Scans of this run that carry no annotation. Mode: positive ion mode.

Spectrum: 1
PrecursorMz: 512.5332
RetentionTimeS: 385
mz: [133.0641, 143.0455, 160.0735, 161.0583, 162.0597, 162.0873, 178.0848, 179.0870, 187.0730, 189.1644, 196.0518, 197.0350, 199.0334, 207.1753, 214.0630, 256.0681, 404.2276, 420.2281, 421.2314, 422.2271, 444.2373, 445.2331, 447.2339, 452.2490, 453.2610, 462.2373, 463.2487, 464.2390, 465.2453, 470.2763, 476.2558, 480.2477, 482.2590, 483.2668, 494.2704, 496.2638]
y: [10, 17, 12, 84, 10, 9, 14, 11, 10, 12, 10, 31, 17, 10, 16, 10, 13, 100, 42, 49, 11, 13, 11, 19, 11, 63, 19, 14, 11, 10, 19, 45, 29, 16, 12, 11]

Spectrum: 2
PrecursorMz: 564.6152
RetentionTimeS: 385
mz: [100.1150, 133.0891, 147.1136, 207.1311, 255.1753, 258.0693, 286.8954, 298.1689, 321.1431, 331.6653, 332.1643, 341.1703, 347.1721, 355.2159, 359.1949, 381.2685, 385.1946, 388.2025, 388.3445, 388.7040, 389.1998, 389.2904, 389.7003, 389.7926, 390.2012, 391.1962, 397.2072, 397.7062, 398.2025, 398.7069, 403.1898, 408.1519, 421.2057, 483.3307, 491.3244, 550.7449]
y: [10, 5, 6, 5, 5, 4, 4, 6, 4, 5, 4, 6, 5, 5, 6, 4, 4, 100, 6, 28, 17, 6, 9, 6, 6, 6, 26, 7, 7, 4, 14, 5, 7, 5, 6, 5]

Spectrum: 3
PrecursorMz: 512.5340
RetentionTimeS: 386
mz: [95.1017, 117.0726, 127.0558, 143.0479, 144.0528, 145.0608, 154.1162, 161.0598, 162.0622, 162.0936, 178.0857, 196.0505, 197.0340, 198.0353, 200.0343, 215.0659, 333.1151, 368.2562, 399.6749, 402.2151, 404.2319, 420.2272, 421.2336, 422.2267, 423.2262, 440.0011, 444.2296, 446.2348, 452.2579, 462.2416, 463.2418, 464.2405, 476.2538, 480.2502, 482.2643, 483.2641]
y: [11, 12, 11, 25, 17, 20, 10, 40, 14, 15, 33, 18, 26, 10, 10, 11, 11, 15, 11, 12, 18, 100, 35, 57, 12, 11, 16, 12, 21, 45, 23, 22, 21, 25, 40, 23]

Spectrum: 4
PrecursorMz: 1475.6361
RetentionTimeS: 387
mz: [486.2999, 504.3063, 505.3072, 709.4532, 710.4534, 737.4485, 738.4520, 739.4528, 740.4537]
y: [4, 7, 3, 4, 4, 100, 56, 15, 4]

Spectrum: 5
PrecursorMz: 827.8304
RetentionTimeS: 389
mz: [91.0481, 157.0972, 196.1311, 218.1145, 224.1531, 252.1652, 262.1418, 331.2118, 359.1822, 365.2357, 379.2476, 388.1921, 396.1946, 412.1537, 430.1924, 504.3051, 594.3174, 632.3301, 633.3322, 633.3838, 647.3401, 683.3489, 703.0397, 717.4249, 737.4427, 738.4945, 738.6135, 759.4261, 760.4358, 761.4360, 762.4330, 776.3508, 777.3878, 780.4457, 824.3932, 825.4038]
y: [5, 6, 5, 6, 6, 7, 6, 7, 7, 6, 6, 6, 6, 5, 6, 6, 5, 19, 9, 5, 6, 6, 6, 5, 13, 7, 7, 100, 38, 15, 6, 6, 11, 6, 5, 8]

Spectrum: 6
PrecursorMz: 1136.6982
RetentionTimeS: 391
mz: [347.2294, 373.2086, 374.2223, 445.1406, 504.3144, 624.3591, 625.3615, 683.2665, 684.2902, 692.8866, 709.4448, 737.4489, 738.4525, 739.4462, 763.9069, 764.4090, 764.9034, 765.4066, 765.9118, 766.4059, 766.9131, 767.4020, 767.9023, 768.3467, 768.4055, 768.9048, 772.9212, 773.9201, 791.3681, 792.3702, 793.3710, 794.3737, 795.3667, 799.4078, 800.3698, 802.3740]
y: [6, 15, 7, 7, 6, 10, 9, 8, 8, 7, 8, 100, 50, 9, 12, 58, 49, 49, 27, 16, 11, 10, 18, 6, 10, 9, 10, 7, 41, 10, 12, 7, 7, 5, 9, 6]

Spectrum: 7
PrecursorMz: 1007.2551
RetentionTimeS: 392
mz: [97.0683, 170.1439, 184.0635, 208.1275, 218.1169, 228.1018, 246.1131, 263.1493, 269.1476, 281.0301, 293.2204, 319.1589, 331.1973, 332.2094, 359.1944, 373.2129, 374.2249, 403.2097, 469.2625, 486.2983, 487.2975, 504.3143, 581.2966, 582.3518, 606.3541, 610.3478, 611.3546, 624.3732, 662.2407, 709.4543, 710.4561, 711.4606, 737.4475, 738.4482, 739.4537, 759.4347]
y: [8, 7, 8, 9, 8, 32, 15, 9, 8, 8, 9, 9, 12, 12, 29, 27, 7, 8, 8, 37, 16, 23, 8, 10, 7, 22, 9, 10, 8, 17, 14, 10, 100, 53, 12, 8]

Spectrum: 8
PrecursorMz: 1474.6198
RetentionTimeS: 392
mz: [359.1945, 486.2943, 504.3069, 505.3177, 610.3479, 624.3717, 710.4503, 735.4315, 736.4336, 736.5049, 737.4454, 738.4512, 739.4534, 740.4637, 759.4290, 760.4290, 761.4412]
y: [4, 5, 9, 4, 4, 3, 3, 4, 3, 4, 100, 47, 14, 6, 10, 6, 3]

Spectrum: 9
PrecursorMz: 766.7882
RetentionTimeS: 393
mz: [75.0304, 100.1126, 142.0857, 218.1198, 243.1680, 246.1088, 331.2028, 347.2331, 359.1919, 365.2603, 373.2122, 374.2134, 386.7139, 388.1841, 445.1442, 446.1677, 486.2980, 488.3028, 504.3058, 510.3584, 552.3328, 610.3513, 635.3358, 636.3455, 638.3644, 683.2692, 684.2812, 685.2813, 737.4456, 738.4479, 739.4449, 761.4221, 762.4387, 763.4398, 764.4209, 764.9050]
y: [8, 8, 7, 11, 8, 25, 21, 11, 13, 9, 37, 14, 7, 12, 11, 8, 20, 8, 7, 9, 8, 11, 21, 15, 8, 10, 8, 11, 44, 13, 10, 10, 100, 87, 42, 42]

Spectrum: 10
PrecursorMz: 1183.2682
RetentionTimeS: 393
mz: [759.4315, 760.4357, 761.4346, 762.4409]
y: [100, 46, 15, 3]

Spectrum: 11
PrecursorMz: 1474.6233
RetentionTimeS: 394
mz: [228.1040, 314.2729, 347.2455, 388.1948, 486.3033, 504.3113, 603.3875, 632.3171, 726.4363, 729.1061, 735.4315, 736.1658, 736.4302, 737.4438, 738.4523, 738.5728, 739.4501, 740.4495, 759.4274, 760.4329, 761.4340, 982.4932, 1131.4491, 1174.3733, 1471.8978, 1472.6230]
y: [9, 8, 9, 9, 5, 22, 9, 8, 7, 9, 50, 8, 38, 100, 44, 10, 20, 7, 49, 38, 22, 8, 8, 8, 11, 8]

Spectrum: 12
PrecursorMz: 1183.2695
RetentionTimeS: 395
mz: [759.4312, 760.4349, 761.4339]
y: [100, 45, 12]

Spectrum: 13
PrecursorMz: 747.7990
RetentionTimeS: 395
mz: [142.0740, 149.0930, 218.1144, 230.1609, 243.1745, 262.9330, 265.1842, 268.0988, 276.1586, 291.1325, 312.2515, 331.2032, 358.2689, 373.2144, 375.2529, 389.2185, 396.2012, 425.2328, 430.9219, 453.2383, 465.1762, 537.2086, 537.3146, 548.3752, 583.2993, 620.3303, 621.3323, 634.3487, 635.3367, 637.2897, 695.7200, 704.4906, 732.4777, 735.4045, 744.4156, 745.4308]
y: [19, 16, 26, 16, 24, 18, 18, 17, 19, 19, 18, 17, 17, 17, 28, 31, 16, 18, 16, 18, 23, 20, 16, 20, 17, 100, 38, 72, 37, 19, 16, 17, 18, 18, 29, 28]

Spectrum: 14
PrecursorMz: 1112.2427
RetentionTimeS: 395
mz: [759.4315, 760.4342, 761.4374, 762.4418]
y: [100, 44, 11, 4]

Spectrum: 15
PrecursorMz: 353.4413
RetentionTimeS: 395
mz: [99.0425, 103.0545, 121.0624, 122.0718, 127.1488, 133.0808, 133.1200, 139.0749, 145.1162, 155.0054, 158.0673, 165.0878, 166.0974, 178.9786, 186.1181, 207.1758, 209.0587, 209.1144, 219.9150, 227.1254, 228.1284, 246.9307, 248.2017, 261.2202, 281.2439, 291.2338, 307.3034, 309.2072, 313.1751, 318.2392, 329.1461, 349.3135, 351.2441]
y: [7, 11, 45, 6, 7, 6, 7, 14, 9, 7, 8, 55, 10, 7, 7, 9, 8, 8, 8, 100, 5, 7, 8, 6, 8, 11, 7, 8, 11, 7, 6, 7, 9]

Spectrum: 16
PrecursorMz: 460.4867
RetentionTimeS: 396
mz: [100.1126, 160.0772, 224.1298, 269.1803, 289.2377, 293.1490, 295.1589, 312.3005, 324.8895, 367.1772, 375.0229, 383.1267, 388.7117, 407.1829, 407.3354, 408.2475, 410.2548, 430.2969, 435.5184, 439.6554]
y: [73, 100, 79, 60, 62, 63, 89, 64, 61, 54, 77, 54, 66, 64, 54, 63, 58, 71, 55, 64]

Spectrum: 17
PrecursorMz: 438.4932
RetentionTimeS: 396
mz: [110.1051, 119.0863, 129.0708, 131.0756, 133.0580, 146.0959, 147.0773, 149.0905, 155.0663, 156.0626, 157.0565, 161.1344, 166.0497, 182.0722, 183.0565, 184.0664, 184.1364, 185.0535, 186.0579, 200.0831, 201.0855, 202.0829, 227.1192, 277.1458, 296.1372, 388.2406, 388.7066, 390.2302, 391.2791, 406.2500, 407.2538, 408.2484, 409.2484, 409.3095, 420.2591, 422.2755]
y: [3, 3, 5, 3, 4, 5, 4, 5, 3, 3, 5, 4, 3, 45, 70, 8, 3, 12, 4, 8, 8, 6, 3, 4, 5, 4, 6, 6, 3, 100, 39, 33, 12, 7, 5, 4]

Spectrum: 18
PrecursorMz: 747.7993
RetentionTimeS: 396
mz: [129.0606, 163.0742, 176.8633, 223.0685, 228.1038, 269.0899, 274.1452, 286.1061, 287.1031, 289.1295, 355.3110, 375.2480, 391.1752, 391.2346, 392.2427, 410.8163, 411.1430, 438.2964, 462.3095, 474.7036, 486.2870, 592.3195, 620.3301, 621.3358, 622.3482, 632.3439, 633.3693, 634.3453, 635.3421, 636.3486, 661.4527, 689.5095, 701.6309, 713.4965, 744.4238, 745.4164]
y: [8, 10, 7, 9, 8, 9, 9, 8, 8, 9, 8, 34, 8, 11, 9, 8, 9, 8, 9, 8, 8, 10, 100, 48, 19, 12, 13, 42, 33, 15, 8, 8, 8, 9, 12, 19]

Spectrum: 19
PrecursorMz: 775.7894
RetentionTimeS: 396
mz: [135.1084, 171.0457, 224.1246, 255.1232, 262.9332, 274.1459, 279.1292, 282.0773, 309.0356, 325.1872, 362.9175, 369.2159, 375.2497, 376.2549, 410.1834, 419.3002, 421.2791, 422.3368, 462.2710, 515.3913, 602.7713, 619.3209, 625.3644, 633.3577, 646.3114, 647.3087, 648.3045, 660.3221, 661.3254, 662.3303, 698.3566, 707.4612, 720.9670, 772.4229, 772.4909, 773.4124]
y: [10, 10, 10, 11, 12, 18, 13, 10, 15, 10, 11, 15, 42, 45, 10, 10, 21, 10, 10, 10, 12, 12, 19, 13, 39, 37, 65, 11, 11, 14, 12, 14, 14, 15, 13, 100]

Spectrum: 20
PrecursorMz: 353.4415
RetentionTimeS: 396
mz: [93.0664, 95.0481, 121.0642, 122.0629, 127.1471, 133.0852, 139.0733, 147.0787, 149.0954, 156.0922, 165.0921, 183.1092, 209.1098, 223.1725, 227.1270, 228.1290, 244.2242, 261.2260, 279.1090, 291.2376, 306.9232, 317.1681, 328.0314, 349.0048, 351.2796]
y: [9, 9, 14, 8, 5, 14, 11, 7, 7, 8, 35, 16, 8, 8, 100, 10, 8, 6, 9, 8, 7, 7, 10, 7, 7]

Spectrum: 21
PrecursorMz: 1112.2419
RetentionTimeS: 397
mz: [235.1011, 351.2348, 406.9500, 505.1624, 632.3271, 699.4875, 759.4321, 759.5479, 760.4340, 761.4368, 796.7334]
y: [4, 3, 3, 4, 3, 3, 100, 5, 44, 16, 3]

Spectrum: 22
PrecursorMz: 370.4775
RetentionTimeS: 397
mz: [91.0543, 93.0683, 121.0593, 127.1460, 133.0857, 136.0815, 139.0780, 147.0803, 150.1297, 165.0898, 183.0984, 199.1419, 202.0557, 209.1203, 224.1604, 227.1271, 228.1300, 229.1371, 230.9644, 234.0102, 235.1255, 239.0315, 240.1124, 249.1459, 265.2158, 291.2320, 293.1864, 293.2580, 302.1837, 305.1441, 309.2525, 313.0957, 353.2655, 354.2685, 357.2375, 358.0842]
y: [7, 4, 16, 4, 13, 5, 4, 6, 4, 11, 4, 5, 5, 5, 4, 100, 27, 5, 5, 4, 4, 5, 4, 5, 5, 5, 7, 5, 5, 4, 4, 4, 10, 9, 4, 5]

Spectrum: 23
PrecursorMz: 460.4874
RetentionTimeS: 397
mz: [458.2482]
y: [100]

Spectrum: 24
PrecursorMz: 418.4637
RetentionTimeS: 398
mz: [105.0696, 116.9860, 135.1035, 155.0694, 156.0820, 156.0994, 176.0643, 226.0495, 255.0655, 256.2075, 267.0914, 271.1223, 276.1215, 280.0898, 289.0848, 293.1211, 295.1206, 302.2234, 318.1000, 325.1829, 336.2873, 339.2272, 341.1024, 349.2345, 365.2451, 371.0486, 382.1957, 388.1993, 389.2449, 395.6831, 396.6910, 397.1711, 403.1690, 404.1964, 415.2472, 416.3531]
y: [46, 59, 70, 55, 42, 54, 48, 54, 43, 41, 48, 66, 51, 41, 57, 52, 58, 54, 47, 54, 41, 56, 46, 43, 43, 55, 63, 55, 44, 62, 100, 43, 46, 51, 59, 46]

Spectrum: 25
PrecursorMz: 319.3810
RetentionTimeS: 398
mz: [160.1373, 186.0932, 211.0710, 247.2396, 279.0419, 293.9187, 317.1213, 317.2151, 317.2595]
y: [97, 93, 66, 64, 68, 100, 88, 56, 63]

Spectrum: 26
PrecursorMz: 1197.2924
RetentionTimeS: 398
mz: [495.8757, 759.4287, 760.4352, 761.4428, 762.4371]
y: [3, 100, 35, 10, 4]

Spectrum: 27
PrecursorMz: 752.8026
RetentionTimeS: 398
mz: [100.1119, 117.0225, 196.1319, 200.1057, 224.1599, 228.1018, 246.1147, 260.0915, 262.1398, 281.0630, 302.1138, 313.2166, 331.1993, 359.2006, 365.2384, 373.2137, 377.2079, 387.1904, 465.7802, 486.3115, 504.3127, 518.2925, 520.2800, 621.3352, 622.3430, 623.3372, 624.2963, 632.3367, 658.7522, 707.2216, 737.4497, 738.4456, 739.4489, 748.4343, 749.4393, 750.4351]
y: [9, 10, 10, 9, 9, 10, 12, 10, 17, 9, 9, 9, 14, 14, 12, 22, 18, 17, 10, 9, 13, 10, 9, 25, 10, 17, 10, 16, 9, 11, 100, 29, 12, 20, 40, 21]

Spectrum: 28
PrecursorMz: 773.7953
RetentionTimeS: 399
mz: [169.0471, 226.9523, 268.0898, 274.1389, 274.1768, 275.1393, 282.0731, 283.0772, 285.1546, 312.1689, 327.2339, 346.1838, 346.8320, 369.2083, 375.2496, 381.0208, 386.1490, 387.2208, 409.1771, 429.1866, 535.2765, 538.2399, 575.4755, 626.3642, 632.3311, 644.3229, 646.3104, 647.3113, 648.3093, 652.3618, 659.3454, 660.3250, 661.3239, 754.4334, 771.4411, 771.4851]
y: [7, 8, 10, 20, 7, 9, 25, 9, 8, 7, 6, 6, 6, 14, 18, 6, 6, 7, 15, 6, 9, 10, 7, 12, 9, 16, 100, 32, 16, 10, 7, 18, 11, 6, 18, 19]

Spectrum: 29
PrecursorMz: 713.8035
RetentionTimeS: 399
mz: [132.0974, 158.9682, 182.1553, 183.1541, 196.1703, 209.8177, 218.1139, 219.1208, 228.0997, 234.0669, 239.1318, 246.1118, 262.1458, 264.1248, 265.1983, 331.1974, 337.1589, 341.2480, 360.2052, 377.2028, 446.2715, 460.2859, 473.2650, 486.3636, 505.3061, 586.3294, 587.3616, 600.3690, 613.2917, 625.3235, 638.7638, 648.2778, 671.4447, 684.3331, 686.4615, 712.2711]
y: [59, 68, 54, 51, 53, 51, 100, 53, 59, 57, 53, 70, 86, 52, 54, 78, 54, 59, 58, 58, 59, 61, 52, 57, 55, 55, 69, 65, 52, 54, 70, 59, 58, 65, 70, 60]

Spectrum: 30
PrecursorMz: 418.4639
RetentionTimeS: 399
mz: [95.0438, 135.0453, 142.0614, 159.0937, 165.0919, 170.0445, 195.1128, 197.9802, 198.0614, 211.1542, 213.1567, 233.2002, 237.0350, 255.0838, 280.1178, 290.0659, 295.1984, 298.1010, 302.2064, 304.0839, 325.0887, 331.2231, 372.2558, 374.2085, 378.2104, 380.2096, 388.1842, 388.7057, 395.1876, 395.6910, 396.2030, 397.1912, 397.6856, 399.2067, 404.2033, 415.7043]
y: [41, 50, 51, 46, 41, 40, 40, 40, 39, 53, 42, 43, 50, 51, 50, 41, 46, 45, 42, 64, 39, 39, 49, 43, 48, 53, 43, 100, 48, 48, 43, 46, 40, 41, 43, 60]

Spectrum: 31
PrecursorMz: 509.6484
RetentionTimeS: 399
mz: [95.0864, 100.1117, 127.0746, 128.0808, 146.1142, 185.1223, 196.0310, 199.0034, 238.2149, 244.0768, 256.2267, 257.2293, 268.2365, 281.1989, 321.3400, 327.9358, 337.2868, 347.1581, 361.1877, 365.3164, 382.2984, 383.3275, 384.3315, 388.2004, 440.2667, 440.3085, 464.2666, 471.2971, 473.3670, 477.4709, 480.2480, 485.1139, 492.3803, 506.2987, 507.3217, 507.8158]
y: [24, 25, 75, 25, 38, 27, 29, 24, 52, 25, 84, 47, 25, 24, 25, 28, 24, 24, 26, 25, 38, 100, 91, 28, 24, 24, 38, 42, 25, 25, 43, 27, 35, 32, 64, 27]

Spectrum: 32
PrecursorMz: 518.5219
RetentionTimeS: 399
mz: [109.0984, 114.0517, 141.0175, 159.1238, 173.0622, 177.0504, 196.0505, 196.1396, 207.1718, 213.0522, 214.0582, 229.1255, 261.2014, 280.1556, 303.0786, 313.2843, 314.1018, 319.2285, 333.2757, 342.1605, 375.2676, 379.1473, 385.9574, 399.0278, 404.1953, 450.6979, 451.8644, 460.2673, 470.3071, 476.2283, 484.2816, 486.2336, 487.2354, 495.2896, 510.2388, 516.0439]
y: [70, 76, 74, 84, 64, 77, 66, 67, 69, 73, 64, 71, 60, 57, 63, 73, 69, 69, 59, 60, 71, 59, 64, 57, 59, 70, 59, 64, 64, 74, 59, 100, 80, 71, 59, 71]

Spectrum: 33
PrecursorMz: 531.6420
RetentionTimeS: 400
mz: [111.0796, 128.0853, 147.0440, 150.0534, 175.0388, 195.1017, 218.1236, 257.0801, 262.1227, 276.2365, 277.1366, 288.9149, 361.2094, 361.9367, 372.2520, 373.1393, 374.1777, 381.1723, 386.2702, 391.1972, 403.2358, 404.2773, 405.2806, 410.3023, 410.9070, 441.2191, 446.1938, 451.3866, 462.2589, 463.2468, 470.0742, 483.2552, 487.8039, 516.2427, 529.3309, 529.3672]
y: [11, 11, 11, 10, 10, 12, 12, 11, 12, 10, 13, 10, 12, 11, 10, 10, 13, 11, 10, 13, 12, 100, 14, 14, 10, 11, 11, 11, 15, 17, 14, 13, 11, 10, 14, 16]

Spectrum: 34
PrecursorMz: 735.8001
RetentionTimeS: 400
mz: [218.1165, 228.1021, 246.1132, 250.1409, 262.1420, 286.1041, 331.1995, 345.2147, 486.2941, 504.3047, 511.2791, 608.3305, 609.3348, 610.3340, 621.3663, 622.3443]
y: [3, 5, 3, 5, 3, 3, 7, 5, 3, 7, 8, 100, 32, 7, 3, 4]

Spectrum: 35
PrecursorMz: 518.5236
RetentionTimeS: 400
mz: [147.0776, 158.9680, 161.0973, 165.0865, 169.1167, 174.0606, 212.0366, 212.0617, 213.0542, 213.0803, 214.9875, 228.0752, 259.1223, 290.1366, 293.2051, 317.2829, 331.2370, 356.2243, 368.7128, 369.2785, 382.2096, 397.3120, 415.3062, 420.2105, 436.9783, 437.0324, 441.3647, 448.2380, 451.2549, 452.2656, 452.3291, 453.2605, 460.2809, 486.2327, 487.2452, 503.3314]
y: [44, 37, 52, 39, 39, 40, 38, 100, 37, 54, 46, 37, 47, 49, 39, 39, 42, 38, 49, 45, 58, 37, 39, 38, 38, 43, 47, 38, 46, 38, 41, 43, 40, 50, 39, 42]

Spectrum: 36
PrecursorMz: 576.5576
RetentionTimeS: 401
mz: [98.9745, 121.0946, 133.0732, 203.0681, 207.1342, 207.1829, 291.2119, 312.1579, 332.0885, 332.1901, 345.2400, 347.3615, 369.1281, 374.1155, 375.2786, 382.2640, 384.1414, 423.2873, 445.2396, 457.2723, 472.2933, 499.2464, 500.8481, 515.9255, 516.2479, 517.2481, 518.2539, 519.2435, 533.4162, 545.1147, 545.2681, 557.3488, 558.4437, 565.2348, 574.3105, 574.3439]
y: [41, 35, 51, 37, 30, 30, 35, 30, 30, 40, 41, 56, 37, 33, 43, 37, 33, 37, 34, 32, 40, 37, 34, 33, 100, 48, 35, 36, 31, 34, 36, 30, 30, 30, 30, 38]

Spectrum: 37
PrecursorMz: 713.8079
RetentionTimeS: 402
mz: [83.0654, 182.1532, 184.1698, 196.1667, 200.1035, 200.1667, 218.1169, 219.1201, 224.1553, 225.1752, 228.0998, 228.1580, 229.1087, 230.1089, 246.1113, 247.1082, 262.1424, 327.2558, 331.2000, 332.2055, 341.2385, 359.1950, 373.2116, 374.2134, 375.2504, 376.2540, 445.2664, 473.2809, 486.2971, 490.2937, 504.3095, 505.3104, 558.3457, 586.3468, 685.4426, 686.4444]
y: [12, 23, 18, 16, 17, 18, 42, 14, 16, 16, 72, 13, 14, 12, 66, 23, 100, 12, 98, 28, 48, 29, 64, 16, 48, 13, 17, 14, 19, 23, 51, 15, 27, 22, 18, 13]

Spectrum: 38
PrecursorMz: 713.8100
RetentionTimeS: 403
mz: [131.0483, 182.1526, 196.1701, 200.1049, 200.1653, 210.1445, 211.1449, 218.1173, 228.1005, 228.1590, 246.1119, 247.1152, 262.1449, 263.1458, 264.1511, 331.2011, 332.2049, 341.2442, 359.1946, 373.2130, 375.2496, 376.2484, 377.2086, 445.2657, 450.2981, 486.2983, 486.3479, 487.3004, 489.2989, 504.3081, 505.3109, 558.3569, 586.3470, 600.3645, 685.4527, 686.4587]
y: [11, 40, 18, 26, 20, 10, 15, 52, 100, 19, 72, 9, 80, 12, 11, 74, 18, 25, 30, 59, 50, 13, 21, 20, 13, 33, 24, 15, 10, 81, 14, 27, 30, 10, 28, 16]

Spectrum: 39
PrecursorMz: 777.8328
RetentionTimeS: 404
mz: [81.9087, 159.9798, 255.1839, 256.1092, 284.0872, 313.2647, 360.2143, 429.1962, 430.9044, 437.1302, 438.2707, 488.3195, 537.2971, 541.2402, 544.2956, 586.3100, 587.2249, 587.3345, 632.3381, 633.3423, 635.3450, 647.3470, 648.3190, 648.3312, 649.3221, 650.3381, 651.3465, 652.3488, 656.3616, 659.2723, 665.3613, 733.8158, 747.4243, 774.4391, 774.6182, 775.4191]
y: [13, 15, 15, 13, 13, 12, 14, 14, 13, 14, 24, 15, 29, 22, 15, 23, 12, 19, 15, 22, 21, 13, 18, 17, 16, 83, 13, 12, 15, 14, 14, 15, 17, 45, 16, 100]

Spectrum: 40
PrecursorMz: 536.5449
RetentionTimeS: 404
mz: [128.9529, 132.9876, 144.0379, 145.0618, 147.0865, 148.0461, 158.0979, 159.0801, 190.1082, 193.0991, 205.1228, 206.1192, 218.0928, 222.1102, 244.0629, 264.0929, 290.1353, 319.1910, 348.1687, 355.1382, 357.1658, 376.7015, 384.6818, 392.1871, 393.1530, 393.2477, 397.1912, 440.1763, 466.2527, 471.1891, 488.2140, 494.2952, 500.2918, 501.3001, 518.2657, 534.2477]
y: [22, 30, 23, 28, 28, 22, 21, 23, 24, 21, 100, 23, 23, 21, 48, 23, 29, 24, 27, 22, 26, 22, 27, 22, 25, 25, 22, 21, 21, 24, 26, 21, 22, 21, 55, 34]

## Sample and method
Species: Cyanobacteria
Acquired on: maXis
Preparation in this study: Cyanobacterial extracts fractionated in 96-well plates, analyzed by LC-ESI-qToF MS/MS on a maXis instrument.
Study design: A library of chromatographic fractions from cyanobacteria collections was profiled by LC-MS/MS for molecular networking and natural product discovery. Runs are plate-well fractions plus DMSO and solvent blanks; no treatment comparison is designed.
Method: LC-ESI-qToF MS/MS, maXis
Data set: Cyanobacteria
Accession: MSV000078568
